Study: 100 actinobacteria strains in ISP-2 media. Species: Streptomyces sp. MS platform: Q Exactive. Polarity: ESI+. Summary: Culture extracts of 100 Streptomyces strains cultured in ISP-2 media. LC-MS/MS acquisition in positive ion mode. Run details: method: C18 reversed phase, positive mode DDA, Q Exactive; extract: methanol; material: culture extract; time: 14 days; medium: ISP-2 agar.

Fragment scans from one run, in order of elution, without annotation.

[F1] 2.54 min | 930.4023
127.039 14
129.055 6
145.050 10
159.065 14
177.076 100
178.079 4

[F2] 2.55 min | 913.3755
127.039 17
129.055 7
145.050 12
159.065 18
177.076 100
178.079 4

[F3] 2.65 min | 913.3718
127.039 17
129.055 7
145.050 11
159.065 16
177.076 100
178.079 4

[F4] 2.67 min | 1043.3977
127.039 20
129.055 8
145.050 15
159.065 18
177.076 100
178.079 3

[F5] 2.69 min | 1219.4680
127.039 13
129.055 6
145.050 12
159.065 14
177.076 100

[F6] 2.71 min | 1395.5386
127.039 15
129.055 6
145.050 11
159.065 11
177.076 100

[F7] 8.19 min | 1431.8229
201.123 5
229.118 52
231.097 6
276.134 5
280.129 4
298.140 12
302.135 11
312.155 6
328.187 13
330.166 3
366.338 7
397.208 7
401.203 6
415.219 3
441.198 5
465.405 56
577.262 4
594.448 100
595.451 6
693.516 51
694.519 4
762.538 28
780.548 9
905.596 14
994.646 4

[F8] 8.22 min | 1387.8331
187.108 5
229.118 46
258.145 5
276.134 3
280.129 7
298.140 19
328.187 10
357.213 4
366.337 8
379.198 3
397.208 14
465.405 47
594.448 100
595.450 4
665.520 4
693.516 48
762.537 46
780.548 17
861.606 22
950.654 4

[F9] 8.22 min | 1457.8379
201.123 5
229.118 64
231.098 7
280.129 8
282.181 4
298.140 11
302.135 13
312.155 5
328.187 12
347.172 3
392.352 13
397.209 8
401.204 5
421.208 4
441.198 6
449.203 4
491.421 64
577.262 4
592.470 4
620.463 100
621.469 8
719.532 54
720.540 5
788.554 30
806.564 12
931.610 13
1020.659 3

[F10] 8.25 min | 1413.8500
187.108 6
201.123 3
229.118 50
258.145 6
268.165 3
276.134 3
280.129 7
298.140 18
316.151 5
328.187 11
347.171 3
357.214 5
379.197 4
392.352 11
397.208 16
491.421 53
620.464 100
621.467 7
691.536 3
719.532 46
720.535 4
788.553 49
789.556 4
806.563 18
887.622 20
976.667 3

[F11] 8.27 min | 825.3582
413.067 56
414.071 5
441.062 14
459.072 100
460.076 10
825.360 41

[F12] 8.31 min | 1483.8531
187.108 7
201.124 5
229.118 55
258.145 11
268.166 3
276.135 4
280.129 8
298.140 21
316.151 3
328.186 11
347.171 4
357.213 5
379.198 4
392.352 14
397.208 15
491.421 70
533.271 4
592.467 3
620.464 100
621.467 4
646.480 3
691.536 4
719.532 41
788.553 41
806.564 18
887.619 20

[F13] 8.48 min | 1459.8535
229.118 53
231.098 5
280.130 4
298.140 10
302.134 13
312.156 5
328.187 13
330.166 3
394.367 10
397.209 9
401.203 5
441.197 4
449.203 4
493.436 55
512.236 3
622.479 100
721.548 52
790.569 27
808.578 12
933.627 14
1022.670 5

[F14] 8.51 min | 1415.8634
187.108 5
201.123 5
219.112 3
229.118 47
258.145 9
280.129 10
298.140 23
316.150 4
328.186 11
357.213 4
379.197 4
394.368 9
397.209 19
405.214 4
468.244 3
493.436 52
622.479 100
623.484 9
721.548 54
722.551 4
790.569 52
791.570 5
808.579 16
889.638 24
978.683 4

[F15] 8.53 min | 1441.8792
187.108 4
201.123 4
229.118 54
258.145 5
268.165 4
276.135 4
280.129 9
298.140 17
316.150 4
328.187 11
357.213 6
397.209 15
420.384 13
519.452 64
620.497 5
648.495 100
649.499 3
747.563 52
816.584 49
834.595 13
915.653 24
1004.697 4

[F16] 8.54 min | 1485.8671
187.108 6
201.123 6
229.118 78
258.145 10
276.134 6
280.130 10
298.140 24
316.151 5
328.186 14
347.171 4
377.218 4
394.368 12
397.209 19
405.214 4
415.219 4
486.256 4
493.436 64
519.453 14
622.479 100
623.483 6
648.494 23
693.552 5
721.548 46
747.566 13
790.570 46
808.580 18
816.583 5
889.637 19

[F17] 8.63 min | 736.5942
132.102 6
199.180 20
200.164 11
227.175 24
245.186 100
246.189 5
358.269 4
419.363 19
427.291 4
447.358 74
448.361 10
464.385 10
465.367 13
532.445 5
560.441 4
578.454 6
663.541 4

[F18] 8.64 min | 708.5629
132.102 7
199.180 22
200.165 8
227.175 26
245.186 100
246.190 5
334.274 3
419.363 25
447.358 69
448.362 11
464.385 11
465.367 10
532.446 4
551.330 5
578.452 6
607.390 4

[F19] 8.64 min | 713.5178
101.990 1
123.080 1
134.841 1
233.180 1
250.115 1
285.331 1
313.054 1
464.526 1
539.970 1
554.430 1
570.430 1
581.574 1
600.434 12
601.436 3
664.894 1
683.508 7
713.519 100

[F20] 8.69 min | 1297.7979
201.123 6
229.118 76
231.098 6
280.128 8
298.140 19
302.135 7
312.155 5
328.186 15
394.369 12
397.209 13
415.219 5
420.383 7
493.436 59
494.440 5
519.452 17
520.455 6
622.479 100
623.481 10
648.495 27
649.498 13
721.547 38
722.551 6
747.560 11
790.569 18
808.581 8
816.584 8
817.589 8
933.620 5

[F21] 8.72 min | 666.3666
271.206 6
279.114 5
335.177 9
433.153 4
453.121 6
509.185 27
565.248 11
621.311 100
622.313 18

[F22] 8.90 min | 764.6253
132.102 8
199.180 19
200.164 8
209.865 3
227.175 24
245.186 100
246.190 5
313.098 5
358.270 6
427.293 3
447.395 21
448.396 5
465.359 4
475.390 55
476.392 13
482.769 3
492.416 9
493.399 8
520.271 3
606.485 3
681.596 3

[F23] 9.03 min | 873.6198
441.298 91
442.301 11
455.313 100
456.317 15
482.324 4
496.340 4

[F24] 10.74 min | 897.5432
286.990 100
305.001 5
328.017 4
897.544 51

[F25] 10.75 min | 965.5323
226.951 7
286.990 75
308.972 9
897.544 100
898.547 22
